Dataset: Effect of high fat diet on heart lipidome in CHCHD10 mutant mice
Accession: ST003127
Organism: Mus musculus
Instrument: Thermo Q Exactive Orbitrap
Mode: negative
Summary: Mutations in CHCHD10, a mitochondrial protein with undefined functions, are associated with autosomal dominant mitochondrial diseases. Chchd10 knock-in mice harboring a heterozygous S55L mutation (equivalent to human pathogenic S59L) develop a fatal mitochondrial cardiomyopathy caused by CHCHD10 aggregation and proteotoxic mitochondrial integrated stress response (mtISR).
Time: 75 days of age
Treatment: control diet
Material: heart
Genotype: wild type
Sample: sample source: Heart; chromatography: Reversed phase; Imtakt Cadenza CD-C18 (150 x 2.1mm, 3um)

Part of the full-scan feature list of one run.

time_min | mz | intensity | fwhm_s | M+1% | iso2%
18.72 | 778.5388 | 1.8e6 | 8 | 59 | 16
18.72 | 1540.0722 | 6.1e5 | 10 | 101 | -
18.76 | 690.5085 | 1.5e6 | 9 | 38 | 10
18.76 | 816.5171 | 1.2e6 | 8 | 54 | 15
18.78 | 774.5446 | 9.8e6 | 10 | - | -
18.82 | 716.5242 | 1.1e7 | 11 | 47 | 11
18.82 | 906.6235 | 6.8e6 | 9 | 57 | 17
18.82 | 1251.7948 | 1.8e6 | 10 | 75 | 33
18.82 | 1552.1328 | 1.2e6 | 10 | 89 | -
18.82 | 801.5659 | 8.7e5 | 10 | - | -
18.82 | 1516.0755 | 8.6e5 | 8 | 97 | 54
18.84 | 1558.0824 | 1.5e6 | 14 | - | -
18.84 | 1484.0703 | 6.4e5 | 8 | 88 | 52
18.88 | 840.6114 | 1.3e6 | 14 | 60 | 21
18.88 | 829.5349 | 9.4e5 | 14 | 30 | 9
18.88 | 1556.0651 | 6.2e5 | 11 | 111 | -
18.90 | 766.5399 | 4.5e8 | 10 | 49 | 13
18.90 | 1534.0854 | 1.8e7 | 8 | 93 | 51
18.90 | 834.5277 | 5.0e6 | 17 | 54 | -
18.90 | 1235.8001 | 2.3e6 | 10 | 71 | 33
18.90 | 864.6125 | 1.8e6 | 11 | 43 | 17
18.90 | 1559.0867 | 1.3e6 | 11 | 134 | -
18.90 | 821.5894 | 8.5e5 | 11 | - | -
18.92 | 880.6077 | 9.4e7 | 11 | 55 | 18
18.92 | 870.5777 | 8.1e5 | 13 | 61 | 51
18.93 | 792.5541 | 2.4e7 | 11 | 51 | 14
18.93 | 736.5305 | 1.2e6 | 11 | 57 | 10
18.93 | 777.6104 | 7.8e5 | 13 | 41 | -
18.95 | 1578.1473 | 1.7e6 | 10 | 95 | 55
19.01 | 856.6078 | 3.7e7 | 10 | 53 | 16
19.01 | 762.5715 | 1.4e6 | 10 | 46 | -
19.01 | 948.5949 | 1.4e6 | 15 | 53 | -
19.01 | 924.5955 | 1.2e6 | 10 | 52 | 17
19.01 | 897.5968 | 7.7e5 | 15 | 54 | 18
19.03 | 818.5932 | 5.6e6 | 10 | 47 | 22
19.03 | 788.5814 | 4.8e6 | 9 | 38 | 6
19.03 | 838.5971 | 2.4e6 | 9 | 49 | -
19.05 | 789.6136 | 5.5e6 | 9 | 49 | 15
19.07 | 868.6078 | 4.3e6 | 9 | 56 | 16
19.07 | 1233.7353 | 2.1e6 | 10 | 81 | 27
19.09 | 1510.0854 | 7.3e5 | 7 | 85 | 55
19.11 | 810.5274 | 1.8e6 | 10 | 51 | 15
19.15 | 742.5403 | 7.2e7 | 10 | 45 | 12
19.15 | 800.5601 | 5.7e6 | 12 | 51 | 15
19.15 | 572.4822 | 9.0e5 | 10 | 44 | 30
19.15 | 1486.0841 | 8.0e5 | 8 | 80 | 35
19.16 | 582.5106 | 1.5e7 | 9 | 39 | 8
19.16 | 804.5520 | 8.7e6 | 10 | 52 | 14
19.16 | 599.5009 | 5.5e6 | 9 | 36 | 8
19.16 | 1518.0904 | 3.8e6 | 8 | 106 | 50
19.16 | 780.5545 | 2.9e6 | 16 | - | -
19.16 | 774.6043 | 1.2e6 | 10 | 45 | -
19.16 | 1542.0896 | 9.0e5 | 13 | 100 | 77
19.16 | 1312.0557 | 6.1e5 | 8 | 69 | 41
19.18 | 764.5829 | 3.0e6 | 12 | 45 | 11
19.20 | 774.5450 | 2.4e8 | 10 | 50 | 14
19.20 | 1550.0955 | 7.0e6 | 9 | 102 | 57
19.22 | 750.5450 | 2.0e7 | 10 | 47 | -
19.22 | 842.5324 | 5.0e6 | 13 | 50 | 14
19.22 | 790.5959 | 4.2e6 | 13 | 53 | 13
19.22 | 815.6295 | 1.5e6 | 12 | 36 | 13
19.22 | 1526.0954 | 1.2e6 | 10 | 96 | 53
19.22 | 837.5404 | 8.8e5 | 13 | 49 | -
19.28 | 781.5589 | 1.4e6 | 15 | 27 | -
19.30 | 844.6081 | 2.4e6 | 9 | 51 | 16
19.30 | 840.6133 | 1.2e6 | 9 | 52 | 15
19.30 | 814.5954 | 6.6e5 | 8 | 31 | -
19.32 | 882.6233 | 2.2e7 | 10 | 55 | 17
19.32 | 625.5164 | 2.3e6 | 9 | 40 | 8
19.32 | 950.6093 | 6.5e5 | 7 | 59 | 22
19.34 | 608.5264 | 4.6e6 | 9 | 41 | 9
19.34 | 906.6241 | 2.4e6 | 12 | 55 | -
19.34 | 1568.1051 | 1.6e6 | 10 | 104 | 67
19.36 | 818.5701 | 4.5e6 | 12 | 57 | 19
19.36 | 1159.7197 | 1.5e6 | 10 | 55 | 24
19.41 | 792.5556 | 2.8e8 | 10 | 51 | 14
19.41 | 1586.1161 | 8.0e6 | 9 | 103 | 55
19.41 | 804.5795 | 8.4e5 | 22 | 57 | -
19.41 | 762.5442 | 8.1e5 | 10 | 56 | -
19.43 | 860.5429 | 6.1e6 | 13 | 52 | 16
19.43 | 855.5510 | 1.1e6 | 12 | 42 | 10
19.43 | 1571.1214 | 9.1e5 | 10 | 41 | 17
19.45 | 768.5555 | 1.3e7 | 10 | 48 | 13
19.45 | 1562.1137 | 9.6e5 | 8 | 86 | 44
19.45 | 1249.8159 | 7.0e5 | 9 | 80 | 32
19.53 | 1185.7356 | 3.3e7 | 9 | 71 | 28
19.53 | 780.5555 | 8.0e6 | 9 | 46 | 15
19.53 | 1544.1058 | 1.3e6 | 7 | 90 | 53
19.53 | 674.5133 | 1.1e6 | 10 | 46 | 12
19.53 | 1207.7171 | 8.7e5 | 9 | 65 | -
19.53 | 895.6266 | 8.6e5 | 8 | 30 | -
19.53 | 816.6123 | 7.6e5 | 9 | 65 | 11
19.53 | 864.6118 | 7.1e5 | 9 | 41 | -
19.53 | 1580.1628 | 6.6e5 | 12 | 97 | -
19.53 | 736.5713 | 6.4e5 | 9 | 58 | -
19.57 | 818.5326 | 1.6e6 | 9 | 48 | 17
19.57 | 962.6788 | 7.7e5 | 8 | 64 | 19
19.57 | 1502.0958 | 6.1e5 | 8 | 95 | 60
19.59 | 750.5450 | 7.0e7 | 9 | 46 | 13
19.59 | 700.5292 | 8.8e6 | 9 | 41 | 12
19.59 | 894.6240 | 1.3e6 | 9 | - | -
19.61 | 776.5605 | 2.8e7 | 10 | 52 | -
19.61 | 806.5926 | 2.7e7 | 9 | 47 | 13
19.61 | 1538.1531 | 2.2e6 | 7 | 91 | 52
19.61 | 823.5829 | 1.0e6 | 14 | - | -
19.61 | 1564.1680 | 8.7e5 | 9 | 98 | 64
19.61 | 874.5788 | 6.7e5 | 8 | 46 | -
19.64 | 772.5850 | 1.2e6 | 12 | 53 | -
19.66 | 832.6082 | 1.4e8 | 13 | 51 | 14
19.66 | 822.5795 | 1.5e6 | 13 | - | -
19.68 | 900.5957 | 3.4e6 | 15 | 50 | 15
19.68 | 849.5973 | 2.0e6 | 15 | 50 | 14
19.68 | 908.6396 | 1.2e6 | 14 | 58 | 18
19.68 | 824.5797 | 6.8e5 | 14 | - | -
19.70 | 1591.2380 | 1.4e6 | 8 | 106 | 54
19.72 | 803.6294 | 5.7e7 | 10 | 50 | 14
19.72 | 842.5911 | 1.1e6 | 14 | 49 | 27
19.72 | 820.6198 | 1.1e6 | 14 | 52 | -
19.72 | 743.6040 | 1.0e6 | 10 | 49 | 17
19.72 | 793.5999 | 7.7e5 | 12 | - | -
19.74 | 871.6163 | 1.8e6 | 13 | 52 | 15
19.78 | 855.6600 | 5.2e6 | 13 | 56 | 16
19.78 | 756.5558 | 1.1e6 | 10 | 54 | 15
19.78 | 1235.7501 | 7.7e5 | 24 | 76 | -
19.80 | 794.5712 | 2.6e7 | 9 | 48 | 14
19.80 | 858.6235 | 1.1e7 | 14 | 53 | 15
19.80 | 818.5712 | 4.3e6 | 10 | 55 | 19
19.80 | 1211.7516 | 2.9e6 | 12 | 76 | 29
19.80 | 753.5640 | 1.6e6 | 10 | 25 | 5
19.80 | 816.5776 | 8.4e5 | 14 | 55 | -
19.82 | 788.5615 | 2.4e6 | 10 | 50 | 10
19.82 | 779.5798 | 1.7e6 | 10 | 24 | 5
19.82 | 862.5583 | 9.0e5 | 12 | 57 | -
19.84 | 726.5452 | 2.1e7 | 10 | 46 | 12
19.84 | 829.6451 | 1.0e7 | 12 | 52 | 15
19.84 | 768.5554 | 4.3e6 | 10 | 52 | -
19.84 | 764.5598 | 6.1e5 | 14 | 58 | -
19.86 | 794.5346 | 9.3e5 | 9 | 49 | 14
19.89 | 581.5268 | 4.7e7 | 9 | 39 | 8
19.89 | 571.4982 | 4.4e6 | 10 | 37 | 30
19.89 | 649.5144 | 2.3e6 | 12 | 40 | 9
19.89 | 596.5264 | 6.7e5 | 10 | 43 | -
19.89 | 897.6341 | 6.6e5 | 14 | 56 | 14
19.89 | 1279.8267 | 6.4e5 | 9 | 84 | 27
19.91 | 598.5169 | 2.0e7 | 10 | 38 | 7
19.93 | 1263.8320 | 9.1e5 | 9 | 68 | 27
19.95 | 802.5769 | 1.7e6 | 10 | 57 | -
19.99 | 806.5691 | 3.7e6 | 9 | 50 | 15
20.01 | 844.5482 | 1.8e6 | 9 | 53 | -
20.01 | 861.5403 | 6.0e5 | 12 | - | -
20.03 | 776.5609 | 2.7e7 | 11 | 50 | -
20.03 | 729.5647 | 6.5e5 | 11 | 23 | -
20.05 | 718.5403 | 3.3e6 | 11 | 43 | 11
20.07 | 770.5719 | 2.6e6 | 23 | 49 | 12
20.09 | 820.5866 | 8.4e5 | 12 | 52 | -
20.11 | 744.5562 | 2.4e7 | 9 | 46 | 12
20.11 | 812.5438 | 1.8e6 | 11 | 46 | 15
20.13 | 752.5607 | 2.9e6 | 11 | 46 | 13
20.13 | 795.5748 | 2.4e6 | 11 | 29 | -
20.13 | 908.6398 | 7.4e5 | 11 | 60 | -
20.15 | 875.6871 | 8.2e5 | 9 | 55 | 17
20.15 | 764.5607 | 7.5e5 | 11 | 51 | 11
20.21 | 805.6447 | 9.6e5 | 11 | 49 | 13
20.23 | 846.6244 | 2.9e6 | 13 | 53 | 16
20.23 | 884.6400 | 1.9e6 | 11 | 77 | 33
20.25 | 800.6270 | 6.9e5 | 9 | 52 | 13
20.28 | 834.6381 | 7.2e5 | 9 | 62 | 15
20.30 | 817.6455 | 1.2e7 | 9 | 52 | 14
20.30 | 1187.7520 | 7.0e6 | 13 | 70 | 26
20.30 | 828.5925 | 2.9e6 | 9 | 52 | -
20.30 | 1209.7341 | 7.6e5 | 18 | 69 | -
20.36 | 802.5768 | 3.0e7 | 9 | 53 | 16
20.36 | 1213.7677 | 1.0e6 | 20 | 69 | -
20.38 | 778.5768 | 1.6e7 | 11 | 50 | -
20.38 | 870.5641 | 2.2e6 | 11 | 53 | 18
20.38 | 887.5543 | 7.1e5 | 12 | 51 | -
20.40 | 843.6608 | 3.1e6 | 12 | 55 | 16
20.40 | 792.6140 | 1.4e6 | 11 | 48 | 12
20.40 | 846.5643 | 1.2e6 | 12 | 57 | -
20.48 | 610.5424 | 1.5e7 | 9 | 41 | 9
20.48 | 627.5325 | 1.2e7 | 9 | 40 | 9
20.48 | 600.5138 | 4.3e6 | 9 | 40 | 31
20.50 | 678.5300 | 6.7e5 | 11 | 41 | 8
20.52 | 820.5873 | 1.6e6 | 9 | 52 | -
20.58 | 780.5896 | 2.5e6 | 14 | 48 | 13
20.60 | 653.5482 | 1.0e7 | 9 | 42 | 10
20.60 | 626.5294 | 3.3e6 | 9 | - | -
20.62 | 636.5580 | 1.3e7 | 11 | 44 | 10
20.62 | 796.5871 | 8.8e5 | 9 | 55 | 16
20.64 | 990.7113 | 6.6e5 | 9 | 63 | 27
20.66 | 928.6279 | 6.5e5 | 12 | 53 | 21
20.66 | 886.6555 | 6.3e5 | 26 | 66 | -
20.68 | 860.6398 | 7.5e6 | 12 | 52 | 17
20.68 | 702.5452 | 2.0e6 | 9 | 41 | 45
20.68 | 846.5646 | 6.6e5 | 11 | 52 | -
20.70 | 857.6763 | 3.3e7 | 9 | 54 | 16
20.70 | 778.5765 | 9.4e6 | 11 | 50 | -
20.70 | 728.5609 | 5.1e6 | 12 | 48 | -
20.70 | 925.6640 | 2.7e6 | 9 | 55 | 18
20.70 | 874.6660 | 2.1e6 | 9 | 56 | 17
